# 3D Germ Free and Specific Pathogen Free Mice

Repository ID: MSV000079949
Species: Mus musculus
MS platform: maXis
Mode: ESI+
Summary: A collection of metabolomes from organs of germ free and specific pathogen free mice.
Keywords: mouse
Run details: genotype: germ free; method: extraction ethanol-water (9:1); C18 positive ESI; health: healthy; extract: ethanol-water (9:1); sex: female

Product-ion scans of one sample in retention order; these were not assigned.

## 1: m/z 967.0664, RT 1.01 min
mz:212.091 int:6
mz:261.089 int:7
mz:267.155 int:5
mz:431.079 int:5
mz:636.794 int:5
mz:652.723 int:5
mz:665.886 int:5
mz:740.603 int:6
mz:750.541 int:5
mz:764.173 int:9
mz:768.565 int:6
mz:839.096 int:7
mz:922.004 int:100
mz:922.192 int:5
mz:922.346 int:5
mz:923.015 int:37
mz:924.015 int:22
mz:927.491 int:5

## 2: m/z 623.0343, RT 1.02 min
mz:142.835 int:36
mz:185.980 int:31
mz:210.941 int:27
mz:254.923 int:32
mz:269.942 int:26
mz:289.919 int:32
mz:351.950 int:32
mz:358.142 int:30
mz:386.848 int:27
mz:393.981 int:25
mz:408.875 int:25
mz:414.024 int:28
mz:476.713 int:24
mz:477.994 int:41
mz:540.005 int:40
mz:541.028 int:26
mz:561.059 int:26
mz:623.033 int:100

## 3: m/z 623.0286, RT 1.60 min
mz:124.000 int:27
mz:127.989 int:28
mz:135.006 int:21
mz:227.124 int:21
mz:329.967 int:45
mz:348.884 int:24
mz:356.894 int:21
mz:382.945 int:26
mz:446.825 int:25
mz:457.000 int:28
mz:460.803 int:23
mz:462.819 int:30
mz:478.000 int:25
mz:540.018 int:38
mz:540.068 int:28
mz:541.005 int:25
mz:558.013 int:45
mz:623.032 int:100

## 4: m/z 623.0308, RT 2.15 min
mz:222.967 int:50
mz:297.135 int:61
mz:350.189 int:51
mz:369.971 int:45
mz:372.952 int:55
mz:380.657 int:53
mz:385.208 int:50
mz:395.959 int:48
mz:411.969 int:61
mz:457.974 int:46
mz:477.988 int:85
mz:485.495 int:62
mz:489.836 int:55
mz:512.723 int:46
mz:519.996 int:71
mz:540.002 int:100
mz:547.767 int:66
mz:620.577 int:48

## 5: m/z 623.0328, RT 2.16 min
mz:125.997 int:35
mz:198.211 int:31
mz:248.982 int:23
mz:297.053 int:26
mz:349.947 int:22
mz:351.958 int:23
mz:354.940 int:28
mz:404.858 int:25
mz:431.368 int:30
mz:433.969 int:27
mz:473.788 int:22
mz:482.813 int:27
mz:488.824 int:27
mz:491.963 int:30
mz:537.990 int:22
mz:540.001 int:100
mz:558.019 int:34
mz:623.025 int:41

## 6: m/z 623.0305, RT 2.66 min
mz:119.022 int:27
mz:125.989 int:29
mz:191.959 int:24
mz:229.076 int:28
mz:244.800 int:24
mz:281.006 int:30
mz:292.973 int:26
mz:319.050 int:30
mz:328.067 int:30
mz:331.066 int:24
mz:333.948 int:24
mz:339.866 int:24
mz:353.961 int:32
mz:414.895 int:24
mz:455.981 int:24
mz:538.714 int:28
mz:559.013 int:23
mz:623.034 int:100

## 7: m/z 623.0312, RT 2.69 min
mz:188.008 int:59
mz:292.874 int:60
mz:309.962 int:50
mz:319.949 int:53
mz:340.969 int:54
mz:344.310 int:60
mz:351.973 int:54
mz:395.956 int:50
mz:396.768 int:56
mz:409.181 int:61
mz:433.907 int:49
mz:452.879 int:52
mz:456.002 int:53
mz:472.824 int:62
mz:477.990 int:70
mz:496.887 int:56
mz:540.012 int:100
mz:623.029 int:82

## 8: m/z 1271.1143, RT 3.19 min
mz:106.072 int:17
mz:160.046 int:12
mz:174.071 int:13
mz:192.052 int:10
mz:227.094 int:12
mz:333.094 int:26
mz:344.270 int:12
mz:348.116 int:10
mz:350.117 int:100
mz:351.118 int:25
mz:352.120 int:22
mz:372.100 int:10
mz:409.174 int:18
mz:410.175 int:10
mz:832.109 int:14
mz:932.965 int:17
mz:995.478 int:11
mz:1069.410 int:10

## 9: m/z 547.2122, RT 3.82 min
mz:85.045 int:18
mz:113.968 int:12
mz:151.014 int:13
mz:189.136 int:14
mz:199.066 int:18
mz:252.176 int:12
mz:307.936 int:14
mz:314.085 int:16
mz:320.992 int:17
mz:324.814 int:13
mz:324.885 int:15
mz:337.099 int:14
mz:360.950 int:13
mz:361.079 int:12
mz:362.145 int:13
mz:384.994 int:13
mz:431.484 int:13
mz:547.214 int:100

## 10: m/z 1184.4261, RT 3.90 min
mz:233.073 int:6
mz:235.093 int:8
mz:250.056 int:8
mz:263.097 int:9
mz:265.145 int:9
mz:289.097 int:11
mz:377.217 int:9
mz:424.780 int:8
mz:562.077 int:8
mz:603.204 int:100
mz:604.035 int:7
mz:604.210 int:21
mz:605.200 int:12
mz:605.305 int:9
mz:607.131 int:7
mz:607.964 int:7
mz:775.087 int:7
mz:1036.208 int:9

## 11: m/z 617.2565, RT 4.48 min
mz:95.068 int:6
mz:107.054 int:6
mz:131.088 int:7
mz:133.103 int:6
mz:165.087 int:6
mz:167.067 int:6
mz:172.141 int:7
mz:189.130 int:10
mz:190.135 int:6
mz:208.107 int:7
mz:297.025 int:7
mz:301.140 int:6
mz:335.098 int:8
mz:408.124 int:6
mz:426.892 int:6
mz:456.427 int:7
mz:614.727 int:7
mz:617.251 int:100

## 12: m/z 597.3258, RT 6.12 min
mz:89.067 int:17
mz:96.073 int:16
mz:125.095 int:17
mz:135.085 int:15
mz:171.108 int:14
mz:211.062 int:15
mz:227.127 int:34
mz:274.891 int:13
mz:370.036 int:13
mz:372.115 int:14
mz:409.224 int:16
mz:437.202 int:27
mz:493.282 int:15
mz:535.140 int:14
mz:563.293 int:14
mz:572.578 int:16
mz:595.333 int:21
mz:597.327 int:100

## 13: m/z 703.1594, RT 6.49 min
mz:125.104 int:9
mz:160.994 int:11
mz:169.199 int:10
mz:192.105 int:9
mz:207.101 int:12
mz:337.107 int:11
mz:385.259 int:9
mz:388.108 int:9
mz:389.048 int:38
mz:389.182 int:10
mz:389.236 int:12
mz:390.053 int:13
mz:391.051 int:15
mz:391.249 int:9
mz:407.056 int:100
mz:408.058 int:25
mz:409.054 int:23
mz:451.049 int:9

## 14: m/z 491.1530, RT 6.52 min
mz:105.037 int:26
mz:106.038 int:11
mz:107.052 int:12
mz:179.108 int:13
mz:281.082 int:12
mz:284.137 int:12
mz:334.097 int:100
mz:335.096 int:34
mz:336.095 int:14
mz:338.121 int:12
mz:345.063 int:12
mz:371.080 int:32
mz:389.084 int:13
mz:399.236 int:15
mz:430.337 int:12
mz:435.088 int:13
mz:447.250 int:12
mz:475.108 int:24

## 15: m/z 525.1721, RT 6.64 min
mz:97.106 int:8
mz:105.044 int:11
mz:144.092 int:8
mz:151.088 int:8
mz:153.093 int:7
mz:213.002 int:9
mz:221.134 int:9
mz:229.049 int:8
mz:231.105 int:9
mz:334.195 int:7
mz:340.214 int:10
mz:347.142 int:7
mz:351.231 int:8
mz:353.186 int:8
mz:371.245 int:8
mz:403.139 int:8
mz:433.216 int:8
mz:525.175 int:100

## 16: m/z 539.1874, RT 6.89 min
mz:97.102 int:11
mz:152.113 int:14
mz:175.153 int:10
mz:275.165 int:11
mz:287.032 int:10
mz:291.190 int:13
mz:295.182 int:13
mz:318.866 int:12
mz:323.225 int:10
mz:335.217 int:11
mz:339.232 int:10
mz:345.230 int:10
mz:425.304 int:12
mz:437.189 int:12
mz:437.417 int:10
mz:455.294 int:11
mz:483.491 int:11
mz:539.188 int:100

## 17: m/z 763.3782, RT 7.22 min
mz:171.118 int:7
mz:184.075 int:7
mz:199.127 int:7
mz:224.046 int:7
mz:232.124 int:7
mz:275.125 int:7
mz:318.290 int:8
mz:321.146 int:9
mz:365.132 int:18
mz:366.146 int:17
mz:367.151 int:8
mz:419.236 int:7
mz:421.233 int:100
mz:422.236 int:25
mz:423.236 int:10
mz:435.079 int:7
mz:497.083 int:9
mz:521.506 int:7

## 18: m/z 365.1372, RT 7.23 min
mz:95.053 int:12
mz:105.037 int:10
mz:106.038 int:10
mz:107.042 int:10
mz:125.071 int:10
mz:128.056 int:11
mz:135.082 int:10
mz:161.009 int:9
mz:163.080 int:11
mz:176.075 int:12
mz:180.007 int:12
mz:226.044 int:12
mz:228.084 int:15
mz:243.024 int:9
mz:243.100 int:20
mz:309.140 int:10
mz:343.223 int:10
mz:365.136 int:100

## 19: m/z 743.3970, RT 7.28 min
mz:105.079 int:12
mz:109.109 int:14
mz:227.124 int:17
mz:227.142 int:12
mz:267.159 int:12
mz:297.190 int:11
mz:362.932 int:12
mz:365.137 int:29
mz:366.133 int:19
mz:367.150 int:18
mz:397.192 int:11
mz:401.193 int:13
mz:403.204 int:14
mz:403.248 int:12
mz:415.225 int:11
mz:483.367 int:100
mz:484.373 int:26
mz:529.847 int:11

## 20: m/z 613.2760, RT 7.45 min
mz:165.131 int:25
mz:171.115 int:23
mz:188.104 int:22
mz:206.199 int:22
mz:209.077 int:22
mz:267.178 int:24
mz:296.149 int:22
mz:301.143 int:73
mz:302.144 int:31
mz:317.213 int:22
mz:319.247 int:21
mz:335.124 int:100
mz:335.219 int:43
mz:336.126 int:30
mz:337.107 int:59
mz:338.103 int:23
mz:345.159 int:22
mz:360.889 int:21

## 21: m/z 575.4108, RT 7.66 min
mz:123.081 int:13
mz:149.025 int:12
mz:189.128 int:13
mz:205.084 int:13
mz:207.116 int:13
mz:224.240 int:16
mz:279.208 int:14
mz:293.219 int:16
mz:301.142 int:15
mz:302.163 int:15
mz:305.205 int:15
mz:337.099 int:13
mz:377.253 int:13
mz:386.188 int:13
mz:413.055 int:16
mz:463.252 int:15
mz:533.532 int:14
mz:575.414 int:100

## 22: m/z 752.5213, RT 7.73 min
mz:124.084 int:26
mz:191.112 int:25
mz:211.091 int:24
mz:252.015 int:24
mz:262.900 int:24
mz:263.203 int:35
mz:269.102 int:33
mz:331.229 int:31
mz:343.153 int:32
mz:349.200 int:25
mz:415.174 int:24
mz:427.907 int:33
mz:467.131 int:24
mz:516.340 int:25
mz:556.980 int:30
mz:633.288 int:24
mz:649.098 int:31
mz:752.526 int:100

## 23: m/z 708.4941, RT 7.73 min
mz:109.112 int:19
mz:142.954 int:15
mz:177.129 int:14
mz:191.112 int:12
mz:217.167 int:13
mz:227.130 int:13
mz:325.236 int:14
mz:337.094 int:13
mz:345.200 int:12
mz:349.260 int:12
mz:351.164 int:15
mz:377.198 int:13
mz:389.229 int:12
mz:579.304 int:12
mz:586.320 int:12
mz:705.979 int:13
mz:706.378 int:24
mz:708.495 int:100

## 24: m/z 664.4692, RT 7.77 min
mz:107.091 int:10
mz:181.085 int:10
mz:207.147 int:10
mz:221.140 int:19
mz:270.974 int:10
mz:284.874 int:10
mz:290.078 int:11
mz:318.202 int:10
mz:322.246 int:11
mz:333.164 int:10
mz:350.237 int:12
mz:364.300 int:13
mz:391.110 int:12
mz:409.306 int:10
mz:413.277 int:10
mz:424.227 int:10
mz:451.185 int:10
mz:664.466 int:100

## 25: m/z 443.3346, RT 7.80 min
mz:123.096 int:14
mz:142.952 int:24
mz:149.064 int:15
mz:158.995 int:14
mz:164.937 int:11
mz:173.071 int:13
mz:173.139 int:12
mz:207.182 int:11
mz:214.941 int:14
mz:243.105 int:18
mz:258.114 int:13
mz:290.918 int:15
mz:291.288 int:13
mz:297.197 int:17
mz:329.260 int:12
mz:354.248 int:13
mz:386.313 int:12
mz:443.332 int:100

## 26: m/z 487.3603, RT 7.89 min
mz:136.937 int:4
mz:162.034 int:4
mz:164.929 int:4
mz:193.192 int:4
mz:201.152 int:3
mz:204.191 int:4
mz:220.060 int:4
mz:228.992 int:4
mz:230.199 int:4
mz:254.150 int:4
mz:260.130 int:4
mz:278.105 int:4
mz:279.053 int:4
mz:279.083 int:5
mz:329.026 int:5
mz:450.223 int:4
mz:478.204 int:5
mz:487.361 int:100

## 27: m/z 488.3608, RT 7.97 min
mz:140.121 int:49
mz:165.095 int:33
mz:185.120 int:31
mz:195.087 int:32
mz:197.079 int:42
mz:201.003 int:33
mz:201.104 int:36
mz:239.121 int:40
mz:256.080 int:52
mz:263.084 int:37
mz:279.053 int:33
mz:291.196 int:33
mz:317.107 int:29
mz:361.181 int:30
mz:403.176 int:42
mz:445.213 int:31
mz:486.713 int:30
mz:488.358 int:100

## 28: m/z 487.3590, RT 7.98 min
mz:130.102 int:11
mz:136.096 int:11
mz:147.086 int:10
mz:177.095 int:10
mz:197.163 int:9
mz:198.164 int:11
mz:205.064 int:10
mz:249.158 int:11
mz:268.255 int:10
mz:289.107 int:10
mz:295.056 int:11
mz:306.929 int:13
mz:315.192 int:11
mz:316.227 int:10
mz:330.145 int:10
mz:429.241 int:11
mz:443.294 int:10
mz:487.358 int:100

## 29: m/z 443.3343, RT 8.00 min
mz:80.951 int:7
mz:111.064 int:9
mz:142.948 int:10
mz:160.107 int:10
mz:164.080 int:6
mz:164.936 int:6
mz:165.098 int:7
mz:166.113 int:10
mz:179.175 int:9
mz:263.058 int:8
mz:269.148 int:7
mz:283.096 int:6
mz:315.096 int:18
mz:338.840 int:8
mz:362.841 int:9
mz:369.119 int:7
mz:371.165 int:8
mz:443.333 int:100

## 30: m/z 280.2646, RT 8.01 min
mz:61.968 int:10
mz:77.045 int:15
mz:79.061 int:11
mz:83.053 int:13
mz:96.096 int:10
mz:121.104 int:36
mz:125.024 int:10
mz:140.918 int:8
mz:143.075 int:9
mz:146.084 int:10
mz:149.026 int:100
mz:150.031 int:8
mz:151.075 int:8
mz:168.977 int:11
mz:189.138 int:9
mz:191.090 int:12
mz:201.051 int:8
mz:235.108 int:10

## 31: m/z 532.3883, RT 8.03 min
mz:119.013 int:17
mz:119.057 int:15
mz:125.102 int:18
mz:133.981 int:13
mz:135.087 int:15
mz:206.110 int:14
mz:237.124 int:14
mz:271.092 int:13
mz:305.214 int:13
mz:327.164 int:13
mz:352.175 int:13
mz:381.313 int:17
mz:413.204 int:15
mz:489.185 int:14
mz:493.212 int:17
mz:495.992 int:18
mz:508.878 int:19
mz:532.392 int:100

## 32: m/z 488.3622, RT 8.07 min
mz:110.071 int:14
mz:154.975 int:15
mz:164.924 int:14
mz:184.976 int:18
mz:237.148 int:15
mz:257.191 int:14
mz:291.104 int:20
mz:310.330 int:14
mz:317.171 int:26
mz:367.158 int:14
mz:369.229 int:13
mz:383.225 int:18
mz:389.190 int:15
mz:396.071 int:15
mz:426.177 int:15
mz:436.199 int:17
mz:452.338 int:19
mz:488.367 int:100

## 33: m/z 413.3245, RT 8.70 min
mz:86.100 int:13
mz:95.090 int:14
mz:137.137 int:13
mz:189.163 int:12
mz:195.064 int:12
mz:214.178 int:13
mz:219.185 int:15
mz:242.287 int:13
mz:250.969 int:12
mz:273.030 int:15
mz:293.143 int:14
mz:304.916 int:14
mz:309.190 int:13
mz:319.299 int:15
mz:328.104 int:13
mz:367.224 int:12
mz:369.203 int:12
mz:413.322 int:100

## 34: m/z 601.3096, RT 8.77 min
mz:177.132 int:18
mz:199.097 int:14
mz:207.104 int:41
mz:259.041 int:14
mz:260.069 int:12
mz:263.184 int:13
mz:301.147 int:15
mz:315.098 int:54
mz:435.216 int:12
mz:443.180 int:17
mz:478.716 int:12
mz:483.211 int:14
mz:499.238 int:44
mz:527.233 int:19
mz:545.250 int:24
mz:546.267 int:13
mz:547.251 int:14
mz:601.314 int:100

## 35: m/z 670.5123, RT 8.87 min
mz:87.047 int:12
mz:113.101 int:10
mz:118.126 int:11
mz:133.091 int:10
mz:140.147 int:11
mz:185.101 int:10
mz:226.247 int:10
mz:270.876 int:11
mz:283.219 int:11
mz:283.262 int:100
mz:284.264 int:34
mz:331.258 int:11
mz:371.227 int:10
mz:399.210 int:10
mz:584.882 int:10
mz:609.368 int:11
mz:667.396 int:14
mz:668.254 int:10

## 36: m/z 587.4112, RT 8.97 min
mz:121.065 int:11
mz:161.991 int:13
mz:164.934 int:11
mz:177.127 int:29
mz:214.120 int:11
mz:215.195 int:11
mz:219.141 int:16
mz:221.004 int:11
mz:232.149 int:12
mz:256.106 int:12
mz:291.230 int:12
mz:292.198 int:11
mz:301.153 int:11
mz:307.845 int:12
mz:329.249 int:14
mz:331.312 int:11
mz:585.305 int:12
mz:587.414 int:100

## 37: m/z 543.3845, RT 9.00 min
mz:128.083 int:11
mz:131.086 int:10
mz:143.085 int:10
mz:147.054 int:11
mz:164.934 int:11
mz:191.106 int:10
mz:215.127 int:10
mz:221.125 int:14
mz:240.207 int:13
mz:270.235 int:10
mz:291.227 int:11
mz:297.152 int:10
mz:315.198 int:14
mz:364.220 int:13
mz:393.157 int:11
mz:495.343 int:14
mz:541.338 int:11
mz:543.385 int:100

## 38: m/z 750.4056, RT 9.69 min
mz:125.109 int:10
mz:167.073 int:13
mz:187.077 int:12
mz:190.099 int:11
mz:202.036 int:14
mz:224.022 int:11
mz:241.197 int:13
mz:263.139 int:11
mz:327.035 int:13
mz:356.076 int:10
mz:393.244 int:12
mz:463.282 int:12
mz:709.379 int:100
mz:709.533 int:11
mz:710.375 int:49
mz:711.379 int:75
mz:712.376 int:29
mz:748.529 int:16

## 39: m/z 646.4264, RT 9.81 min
mz:90.064 int:9
mz:123.120 int:9
mz:125.095 int:11
mz:153.051 int:9
mz:165.103 int:11
mz:193.084 int:9
mz:234.154 int:12
mz:262.148 int:14
mz:277.038 int:9
mz:280.152 int:31
mz:280.207 int:9
mz:412.277 int:9
mz:415.263 int:14
mz:474.285 int:13
mz:526.375 int:12
mz:586.405 int:26
mz:644.408 int:10
mz:646.425 int:100

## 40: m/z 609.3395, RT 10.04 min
mz:98.923 int:8
mz:99.095 int:10
mz:141.130 int:11
mz:142.140 int:7
mz:149.081 int:8
mz:174.140 int:8
mz:220.122 int:9
mz:239.099 int:10
mz:258.142 int:13
mz:259.163 int:10
mz:268.220 int:9
mz:282.314 int:19
mz:373.206 int:11
mz:421.334 int:8
mz:434.293 int:7
mz:538.399 int:14
mz:543.325 int:8
mz:609.340 int:100

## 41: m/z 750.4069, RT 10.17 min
mz:148.987 int:2
mz:227.205 int:3
mz:291.235 int:3
mz:301.137 int:3
mz:455.159 int:3
mz:695.364 int:3
mz:696.349 int:3
mz:707.321 int:3
mz:709.383 int:100
mz:709.490 int:3
mz:709.572 int:2
mz:710.385 int:46
mz:711.380 int:52
mz:711.495 int:4
mz:712.383 int:17
mz:712.465 int:2
mz:713.379 int:3
mz:747.483 int:3

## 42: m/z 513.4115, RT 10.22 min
mz:115.023 int:17
mz:115.127 int:16
mz:121.104 int:16
mz:124.090 int:21
mz:169.047 int:13
mz:183.065 int:17
mz:209.089 int:16
mz:253.150 int:15
mz:257.900 int:14
mz:293.116 int:14
mz:303.120 int:14
mz:337.313 int:15
mz:377.268 int:16
mz:429.331 int:13
mz:433.994 int:14
mz:470.476 int:14
mz:511.393 int:18
mz:513.412 int:100

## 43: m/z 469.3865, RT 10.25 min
mz:95.109 int:5
mz:116.054 int:6
mz:121.106 int:6
mz:123.047 int:6
mz:123.118 int:5
mz:177.169 int:6
mz:207.064 int:5
mz:295.158 int:5
mz:302.186 int:6
mz:315.125 int:5
mz:331.149 int:7
mz:353.190 int:5
mz:361.195 int:6
mz:372.790 int:7
mz:433.389 int:5
mz:466.529 int:9
mz:467.538 int:11
mz:469.385 int:100

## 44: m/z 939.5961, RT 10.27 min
mz:265.110 int:10
mz:415.179 int:12
mz:527.303 int:17
mz:528.306 int:21
mz:543.565 int:10
mz:564.236 int:10
mz:581.244 int:12
mz:582.243 int:15
mz:620.408 int:11
mz:621.225 int:10
mz:635.341 int:11
mz:638.356 int:15
mz:693.361 int:20
mz:731.442 int:12
mz:749.431 int:13
mz:750.423 int:12
mz:767.453 int:12
mz:939.596 int:100

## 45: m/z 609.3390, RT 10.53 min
mz:80.958 int:12
mz:88.053 int:9
mz:95.092 int:10
mz:107.971 int:8
mz:133.060 int:9
mz:218.118 int:10
mz:228.099 int:9
mz:238.120 int:9
mz:249.130 int:9
mz:282.312 int:27
mz:283.316 int:17
mz:301.145 int:9
mz:327.143 int:10
mz:427.270 int:9
mz:460.394 int:9
mz:521.587 int:9
mz:607.415 int:13
mz:609.340 int:100

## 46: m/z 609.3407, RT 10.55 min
mz:169.163 int:13
mz:219.061 int:11
mz:229.133 int:10
mz:269.138 int:12
mz:282.315 int:21
mz:283.323 int:14
mz:289.097 int:12
mz:310.169 int:12
mz:395.276 int:11
mz:415.097 int:11
mz:520.578 int:12
mz:533.242 int:11
mz:534.391 int:11
mz:545.248 int:10
mz:582.879 int:11
mz:607.319 int:16
mz:607.417 int:13
mz:609.340 int:100

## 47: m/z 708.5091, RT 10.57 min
mz:322.129 int:10
mz:439.197 int:13
mz:440.206 int:8
mz:478.886 int:8
mz:495.269 int:54
mz:496.266 int:18
mz:497.268 int:10
mz:551.328 int:89
mz:552.329 int:40
mz:553.348 int:10
mz:607.390 int:100
mz:608.396 int:34
mz:609.397 int:9
mz:663.454 int:86
mz:664.458 int:61
mz:665.465 int:12
mz:704.344 int:8
mz:705.468 int:9

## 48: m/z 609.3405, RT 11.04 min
mz:112.119 int:6
mz:125.098 int:7
mz:195.095 int:6
mz:224.085 int:6
mz:255.229 int:6
mz:282.317 int:17
mz:283.324 int:7
mz:361.004 int:6
mz:416.724 int:6
mz:423.348 int:7
mz:442.174 int:8
mz:456.245 int:8
mz:474.447 int:6
mz:482.532 int:6
mz:491.299 int:6
mz:495.568 int:6
mz:607.481 int:8
mz:609.342 int:100

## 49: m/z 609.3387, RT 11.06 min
mz:107.091 int:8
mz:179.106 int:8
mz:198.999 int:7
mz:207.096 int:8
mz:207.142 int:7
mz:253.105 int:8
mz:255.129 int:6
mz:262.256 int:8
mz:268.301 int:6
mz:272.163 int:8
mz:282.317 int:14
mz:310.341 int:6
mz:312.305 int:7
mz:337.189 int:8
mz:348.150 int:6
mz:473.356 int:7
mz:483.268 int:6
mz:609.339 int:100

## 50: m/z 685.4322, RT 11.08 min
mz:120.060 int:16
mz:157.103 int:15
mz:169.802 int:17
mz:177.007 int:13
mz:191.131 int:13
mz:287.156 int:15
mz:387.278 int:15
mz:449.138 int:14
mz:483.145 int:15
mz:526.242 int:14
mz:549.452 int:13
mz:591.379 int:13
mz:627.244 int:13
mz:641.538 int:14
mz:683.227 int:13
mz:683.480 int:20
mz:683.660 int:17
mz:685.434 int:100

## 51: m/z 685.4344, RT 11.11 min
mz:78.971 int:13
mz:124.090 int:17
mz:218.056 int:13
mz:253.099 int:12
mz:266.247 int:14
mz:284.083 int:12
mz:316.205 int:12
mz:350.081 int:12
mz:403.248 int:12
mz:413.152 int:12
mz:462.657 int:12
mz:485.087 int:14
mz:496.280 int:19
mz:499.340 int:12
mz:528.927 int:14
mz:529.074 int:12
mz:683.332 int:15
mz:685.433 int:100

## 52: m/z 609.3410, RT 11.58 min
mz:135.002 int:6
mz:163.003 int:6
mz:176.118 int:6
mz:193.195 int:6
mz:197.116 int:6
mz:201.009 int:6
mz:216.925 int:6
mz:282.317 int:20
mz:283.322 int:6
mz:304.264 int:6
mz:321.185 int:6
mz:330.239 int:6
mz:331.172 int:6
mz:520.593 int:7
mz:606.188 int:7
mz:606.575 int:6
mz:607.474 int:9
mz:609.342 int:100

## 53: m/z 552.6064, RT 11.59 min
mz:116.992 int:11
mz:123.043 int:12
mz:231.078 int:18
mz:265.094 int:13
mz:268.298 int:11
mz:269.145 int:12
mz:282.316 int:19
mz:315.203 int:14
mz:349.294 int:13
mz:379.178 int:12
mz:380.414 int:12
mz:393.312 int:13
mz:464.541 int:14
mz:465.523 int:18
mz:518.484 int:15
mz:550.628 int:100
mz:550.704 int:12
mz:552.604 int:11

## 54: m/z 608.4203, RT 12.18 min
mz:122.033 int:9
mz:137.063 int:8
mz:216.921 int:8
mz:216.968 int:7
mz:221.146 int:9
mz:266.179 int:7
mz:269.298 int:8
mz:271.164 int:8
mz:282.312 int:18
mz:283.310 int:10
mz:284.324 int:8
mz:499.131 int:8
mz:521.586 int:11
mz:539.633 int:8
mz:540.848 int:9
mz:573.792 int:7
mz:591.443 int:9
mz:608.418 int:100

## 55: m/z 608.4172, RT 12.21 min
mz:181.117 int:11
mz:255.286 int:11
mz:265.210 int:12
mz:268.301 int:24
mz:270.984 int:22
mz:282.316 int:28
mz:303.151 int:14
mz:413.289 int:13
mz:443.164 int:11
mz:465.517 int:18
mz:473.313 int:11
mz:482.534 int:13
mz:495.293 int:12
mz:520.585 int:12
mz:536.875 int:11
mz:539.397 int:12
mz:605.387 int:12
mz:608.419 int:100

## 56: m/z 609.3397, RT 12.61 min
mz:89.071 int:9
mz:107.971 int:9
mz:148.983 int:9
mz:153.051 int:8
mz:196.107 int:9
mz:254.283 int:7
mz:268.297 int:7
mz:282.319 int:19
mz:283.319 int:20
mz:328.229 int:9
mz:379.421 int:8
mz:520.573 int:12
mz:538.640 int:8
mz:571.390 int:9
mz:573.449 int:11
mz:590.525 int:8
mz:607.403 int:8
mz:609.338 int:100

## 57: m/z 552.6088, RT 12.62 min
mz:130.100 int:13
mz:133.096 int:19
mz:220.213 int:14
mz:226.253 int:24
mz:253.115 int:14
mz:254.285 int:43
mz:270.313 int:14
mz:274.114 int:15
mz:283.310 int:16
mz:367.410 int:14
mz:372.246 int:16
mz:374.243 int:14
mz:407.253 int:15
mz:465.520 int:18
mz:483.351 int:16
mz:483.521 int:16
mz:506.571 int:14
mz:550.629 int:100

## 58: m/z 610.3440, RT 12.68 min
mz:98.990 int:12
mz:121.102 int:13
mz:147.064 int:11
mz:180.959 int:12
mz:233.158 int:13
mz:237.108 int:11
mz:239.130 int:13
mz:242.019 int:12
mz:282.315 int:48
mz:283.310 int:11
mz:316.184 int:13
mz:329.239 int:10
mz:375.263 int:13
mz:428.014 int:16
mz:520.580 int:29
mz:524.398 int:11
mz:608.651 int:11
mz:610.344 int:100

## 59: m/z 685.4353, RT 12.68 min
mz:124.093 int:20
mz:203.060 int:17
mz:208.951 int:17
mz:237.112 int:17
mz:242.090 int:19
mz:288.996 int:19
mz:311.297 int:15
mz:326.895 int:19
mz:338.211 int:19
mz:355.064 int:16
mz:377.024 int:18
mz:401.191 int:15
mz:413.455 int:21
mz:429.084 int:16
mz:433.282 int:15
mz:455.213 int:16
mz:682.553 int:19
mz:685.434 int:100

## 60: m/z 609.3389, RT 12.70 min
mz:107.905 int:7
mz:108.060 int:10
mz:115.003 int:7
mz:270.981 int:8
mz:277.174 int:7
mz:282.318 int:31
mz:283.319 int:10
mz:285.022 int:7
mz:288.145 int:7
mz:327.308 int:8
mz:355.075 int:8
mz:376.434 int:8
mz:415.106 int:7
mz:479.548 int:8
mz:482.526 int:8
mz:520.586 int:8
mz:554.604 int:10
mz:609.338 int:100

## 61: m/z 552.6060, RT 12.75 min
mz:211.085 int:11
mz:226.256 int:18
mz:254.287 int:17
mz:255.290 int:16
mz:271.331 int:11
mz:278.964 int:13
mz:282.313 int:22
mz:283.321 int:19
mz:284.318 int:11
mz:287.315 int:11
mz:298.347 int:11
mz:337.218 int:13
mz:363.193 int:12
mz:464.500 int:11
mz:484.260 int:11
mz:522.833 int:11
mz:523.592 int:11
mz:550.627 int:100

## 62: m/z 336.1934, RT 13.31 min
mz:84.964 int:16
mz:123.072 int:15
mz:124.090 int:25
mz:147.098 int:22
mz:148.091 int:27
mz:172.092 int:18
mz:212.088 int:14
mz:213.116 int:100
mz:214.116 int:22
mz:214.146 int:19
mz:217.103 int:14
mz:230.144 int:16
mz:237.107 int:18
mz:238.104 int:26
mz:254.136 int:20
mz:278.140 int:33
mz:321.145 int:15
mz:336.191 int:39

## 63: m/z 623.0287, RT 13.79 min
mz:165.959 int:30
mz:191.018 int:33
mz:224.811 int:37
mz:228.973 int:31
mz:359.248 int:31
mz:422.467 int:38
mz:441.241 int:30
mz:454.653 int:36
mz:469.441 int:42
mz:470.195 int:42
mz:502.739 int:41
mz:509.263 int:31
mz:520.283 int:42
mz:540.020 int:32
mz:544.385 int:40
mz:554.678 int:33
mz:594.230 int:33
mz:623.029 int:100

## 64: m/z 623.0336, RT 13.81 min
mz:165.164 int:73
mz:191.948 int:72
mz:192.816 int:79
mz:214.926 int:91
mz:389.178 int:65
mz:403.367 int:76
mz:405.094 int:78
mz:458.795 int:68
mz:460.291 int:100
mz:468.214 int:71
mz:471.208 int:91
mz:496.767 int:76
mz:520.929 int:73
mz:529.855 int:64
mz:531.417 int:64
mz:537.828 int:64
mz:543.694 int:67
mz:577.225 int:88
